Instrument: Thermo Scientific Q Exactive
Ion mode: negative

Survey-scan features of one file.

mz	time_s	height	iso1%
217.011	169	7.1e4	-
150.056	169	6.6e4	-
435.044	169	6.6e4	-
487.172	169	6.3e4	-
529.461	169	6.2e4	-
489.170	169	6.2e4	-
347.243	169	5.9e4	-
389.434	169	5.8e4	-
405.312	169	5.6e4	-
202.051	169	3.9e5	11
165.055	169	2.3e5	-
116.934	169	1.6e5	-
451.306	169	8.8e4	-
317.054	169	7.1e4	-
300.043	169	6.7e4	-
209.934	169	6.3e4	-
385.045	169	6.2e4	-
114.019	169	5.8e4	-
239.129	169	5.3e4	-
123.902	169	5.2e4	-
133.066	170	1.0e5	-
459.202	170	8.2e4	-
472.892	170	7.1e4	-
213.149	170	6.7e4	-
250.981	170	5.8e4	-
219.102	170	5.8e4	-
146.908	170	5.3e4	-
209.067	170	5.3e4	-
98.949	170	5.2e4	-
84.009	170	4.6e4	-
401.326	170	4.4e4	-
119.035	170	4.2e4	-
132.045	171	1.7e5	-
213.051	171	1.2e5	-
299.259	171	7.6e4	-
235.181	171	7.0e4	-
293.176	171	6.3e4	-
334.231	171	6.0e4	-
200.092	171	5.8e4	-
315.196	171	4.9e4	-
180.041	171	4.6e4	-
242.176	171	4.3e4	-
268.130	171	4.2e4	-
144.020	171	4.1e4	-
269.212	171	3.9e4	-
208.934	171	2.9e5	-
221.104	171	1.2e5	-
373.295	171	1.1e5	-
421.154	171	9.7e4	-
301.005	171	9.0e4	-
138.056	171	8.8e4	-
191.107	171	8.1e4	-
409.272	171	8.0e4	-
445.187	171	6.7e4	-
255.171	171	6.2e4	-
467.102	171	6.2e4	-
162.019	171	5.0e4	-
110.024	171	4.9e4	-
116.921	171	4.6e4	-
177.996	171	4.4e4	-
157.050	171	4.1e4	-
79.957	171	4.0e4	-
181.017	171	4.0e4	-
189.030	171	3.9e4	-
182.046	172	4.0e5	10
445.199	172	3.3e5	22
218.045	172	2.1e5	-
151.040	172	1.4e5	-
136.015	172	1.2e5	-
146.061	172	1.2e5	-
196.025	172	1.0e5	-
448.173	172	9.3e4	-
100.933	172	7.7e4	-
454.051	172	5.2e4	-
465.104	172	5.1e4	-
90.010	172	4.9e4	-
213.015	172	4.7e4	-
91.030	172	4.1e4	-
174.056	172	3.9e5	10
130.066	172	1.4e5	-
99.926	172	4.8e4	-
318.167	172	3.9e4	-
185.081	172	3.9e4	-
107.050	173	8.8e4	-
389.539	174	2.5e5	24
385.178	174	1.0e5	-
417.597	174	8.4e4	-
248.973	174	6.3e4	-
355.168	174	6.1e4	-
144.066	174	6.0e4	-
122.024	174	5.9e4	-
169.087	174	5.5e4	-
255.364	174	5.3e4	-
226.061	174	3.4e5	11
154.014	174	3.3e5	7
136.026	174	1.3e5	-
108.021	174	6.6e4	-
150.009	174	6.1e4	-
163.015	174	5.7e4	-
151.006	174	4.3e4	-
129.092	175	2.4e5	8
119.025	175	6.0e4	-
405.285	175	4.4e4	-
90.019	175	3.8e4	-
491.358	177	1.7e5	29
121.071	177	7.4e4	-
301.060	177	4.8e4	-
327.181	177	3.8e4	-
241.039	177	3.3e5	-
128.071	178	5.2e4	-
217.061	178	1.5e5	13
137.986	178	1.2e5	-
194.905	178	1.0e5	-
155.082	178	5.8e4	-
242.038	178	4.6e4	-
87.009	179	1.2e5	-
181.035	179	5.8e4	-
139.015	180	5.5e4	-
139.007	181	7.1e4	-
219.105	182	9.0e4	-
171.102	182	8.7e4	-
514.283	182	1.1e5	27
299.026	182	8.9e4	-
251.013	182	7.5e4	-
345.087	182	4.0e4	-
311.150	183	7.3e4	17
209.045	183	6.6e4	-
206.082	184	4.6e4	-
187.037	184	3.8e4	-
183.041	185	7.7e4	-
134.894	186	1.9e5	-
84.020	186	1.0e5	-
136.891	186	5.7e4	-
766.538	186	4.6e4	49
242.176	187	1.1e5	-
116.050	187	3.8e4	-
166.051	188	9.5e4	-
71.013	188	5.0e4	-
120.056	188	4.7e4	-
172.040	188	1.5e5	15
149.024	188	1.5e5	8
92.025	188	1.1e5	-
157.998	188	9.6e4	-
171.056	188	5.1e4	-
215.082	188	4.9e4	-
868.605	188	4.2e4	52
137.024	189	1.6e5	9
91.022	189	1.5e5	-
93.034	189	1.4e5	-
241.073	189	9.8e4	-
136.040	189	9.6e4	-
242.103	189	8.3e4	-
313.094	189	8.2e4	-
239.032	189	7.8e4	-
167.020	189	7.6e4	-
235.181	189	6.3e4	-
106.041	189	5.2e4	-
250.981	189	4.4e4	-
242.007	189	4.2e4	-
170.082	189	4.2e4	-
140.046	189	3.9e4	-
222.052	189	3.9e4	-
114.936	189	3.8e5	-
149.001	189	2.2e5	-
85.029	189	1.9e5	-
224.165	189	1.6e5	13
94.951	189	6.4e4	-
111.020	189	4.2e4	-
186.077	190	3.9e4	-
190.037	191	9.4e4	-
197.093	191	4.0e4	-
95.980	192	2.2e5	-
123.902	192	1.8e5	-
135.031	192	7.9e4	-
125.899	192	5.2e4	-
236.953	192	4.8e4	-
278.000	193	1.7e5	-
96.977	193	1.4e5	-
313.931	193	1.3e5	15
232.924	193	1.0e5	-
174.954	193	8.2e4	-
254.961	193	5.7e4	-
320.047	193	5.3e4	-
227.005	193	4.2e4	-
105.989	193	2.7e5	-
146.966	193	2.2e5	-
166.983	193	1.7e5	-
221.030	193	6.0e4	-
94.951	193	5.8e4	-
162.960	193	4.8e4	-
148.906	193	4.0e4	-
116.071	194	1.4e5	-
181.009	194	1.1e5	-
125.900	194	6.8e4	-
99.006	195	2.8e5	-
113.022	195	7.5e4	-
196.994	195	3.4e5	4
134.047	195	1.3e5	-
173.957	195	1.1e5	-
163.896	195	9.4e4	-
156.991	195	7.6e4	-
100.985	195	6.3e4	-
204.970	195	6.2e4	-
155.947	195	5.1e4	-
80.894	195	4.3e4	-
232.979	196	1.2e5	-
165.894	196	9.4e4	-
146.908	196	9.4e4	-
186.973	196	5.0e4	-
119.035	196	4.8e4	-
188.939	196	4.8e4	-
105.038	196	4.8e4	-
167.065	196	4.4e4	-
147.946	196	4.3e4	-
182.988	196	4.1e4	-
305.023	196	3.8e4	-
72.009	197	5.7e4	-
108.996	198	3.0e5	-
169.849	198	1.9e5	-
157.997	198	1.9e5	-
167.851	198	1.3e5	-
294.931	198	1.4e5	-
182.824	198	7.4e4	-
171.847	198	5.8e4	-
80.893	199	5.4e4	-
188.035	200	3.7e5	12
296.929	200	1.6e5	-
332.859	200	1.6e5	16
169.017	200	6.1e4	-
253.883	200	4.4e4	-
224.762	200	4.3e4	-
80.940	201	5.6e4	-
78.941	201	4.7e4	-
180.827	201	4.1e4	-
222.764	201	5.3e4	-
303.681	201	4.1e4	-
330.861	202	1.5e5	17
135.045	202	8.7e4	-
157.997	203	3.4e5	-
95.010	204	6.7e4	-
121.014	204	6.6e4	-
194.939	204	6.3e4	-
255.881	204	4.8e4	-
91.055	206	4.2e4	-
147.012	206	6.7e4	-
95.010	206	5.2e4	-
115.003	206	4.9e4	-
144.101	207	1.1e5	-
157.053	207	9.5e4	-
159.128	207	6.3e4	-
122.024	207	4.0e4	-
143.991	207	9.2e4	-
94.951	208	6.0e4	-
135.045	209	1.1e5	-
190.087	210	2.8e5	-
71.013	210	4.3e4	-
159.127	210	6.7e4	-
157.053	211	1.0e5	-
158.083	212	5.0e4	-
143.990	212	1.3e5	-
81.045	212	9.2e4	-
361.064	212	5.7e4	-
157.077	213	4.3e4	-
143.990	213	1.5e5	11
241.073	213	6.3e4	-
129.102	213	5.6e4	-
135.045	214	1.2e5	13
159.000	214	8.7e4	-
105.960	214	5.2e4	-
158.122	215	1.6e5	-
157.053	216	1.3e5	-
145.042	216	4.6e4	-
129.009	216	5.6e4	-
160.065	217	1.3e5	-
248.997	218	5.2e4	-
257.239	218	4.0e4	-
281.248	218	1.9e5	-
132.045	218	1.4e5	-
218.082	218	6.8e4	-
176.071	219	2.4e5	13
146.061	219	1.1e5	16
156.045	219	7.3e4	-
215.082	219	6.0e4	-
309.170	219	5.5e4	-
159.058	219	2.1e5	14
114.936	219	2.0e5	-
157.053	219	1.3e5	-
169.077	219	6.6e4	-
141.046	219	4.4e4	-
442.332	220	3.8e4	-
255.102	221	8.6e4	-
447.134	221	1.2e5	26
336.898	221	9.2e4	-
196.011	221	4.2e4	-
130.059	222	2.6e5	-
144.101	222	1.5e5	10
169.040	222	8.5e4	-
129.102	222	5.5e4	-
279.232	222	9.3e4	21
120.045	222	7.9e4	-
221.081	222	5.9e4	-
225.139	222	4.7e4	-
92.050	223	1.8e5	7
414.301	223	6.5e4	41
211.036	224	2.4e5	9
144.100	224	1.5e5	10
157.053	225	1.0e5	-
159.001	225	7.8e4	-
158.124	225	3.9e5	-
255.104	225	8.0e4	-
188.905	226	5.9e4	-
315.254	227	3.8e4	-
264.008	228	1.9e5	12
96.960	228	1.6e5	-
269.248	228	7.1e4	-
157.053	229	7.6e4	-
181.941	229	4.4e4	-
257.239	230	9.6e4	-
100.992	231	6.4e4	-
237.108	231	4.3e4	-
158.124	232	3.7e5	-
356.171	232	2.1e5	20
255.363	232	8.6e4	-
157.998	233	3.2e5	-
255.102	233	8.0e4	18
135.045	236	3.3e5	-
279.233	236	7.0e4	-
257.240	236	5.8e4	-
255.104	237	4.6e4	-
157.998	238	2.4e5	-
101.056	238	1.3e5	-
157.997	239	2.3e5	-
241.217	239	1.1e5	-
181.077	242	3.9e5	12
157.998	242	2.4e5	11
158.124	244	2.6e5	-
221.104	244	1.2e5	-
276.931	244	9.2e4	-
300.968	244	6.5e4	-
186.077	244	5.3e4	-
149.969	244	5.0e4	-
226.995	244	4.8e4	-
249.051	245	3.2e5	-
96.977	245	1.4e5	-
161.108	245	5.6e4	-
150.002	245	4.7e4	-
146.966	247	2.7e5	-
258.921	247	1.5e5	-
105.046	247	7.8e4	-
155.027	247	7.7e4	-
222.990	247	7.5e4	-
339.927	247	6.6e4	-
282.073	247	6.4e4	-
205.159	247	5.8e4	-
200.119	247	5.5e4	-
136.026	247	4.5e4	-
257.924	247	4.3e4	-
418.325	247	4.3e4	-
169.061	247	4.2e4	-
253.123	247	3.9e4	-
365.117	248	3.5e5	17
213.186	248	9.3e4	-
100.040	248	7.8e4	-
428.113	248	5.2e4	-
159.009	248	4.2e4	-
199.007	248	4.1e4	-
301.119	248	3.9e4	-
101.057	250	3.6e5	-
198.954	250	1.4e5	-
95.010	250	1.0e5	-
214.108	250	9.6e4	-
313.078	250	5.1e4	-
250.055	250	4.3e4	-
153.067	250	4.2e4	-
203.082	251	3.7e5	12
132.082	251	3.6e5	10
512.268	251	2.4e5	27
239.059	251	1.6e5	-
107.050	251	1.5e5	-
137.986	251	1.0e5	-
167.018	251	7.4e4	-
220.147	251	6.9e4	-
235.121	251	6.5e4	-
180.038	251	6.4e4	-
173.957	251	5.7e4	-
232.979	251	5.0e4	-
167.061	252	2.8e5	10
185.154	252	2.6e5	13
236.105	252	2.6e5	-
297.243	252	2.3e5	17
176.071	252	2.2e5	11
118.030	252	2.0e5	13
221.154	252	2.0e5	16
165.040	252	1.4e5	-
105.979	252	1.2e5	-
196.025	252	9.5e4	-
223.028	252	9.4e4	-
156.001	252	9.1e4	-
94.951	252	9.0e4	-
206.001	252	8.2e4	-
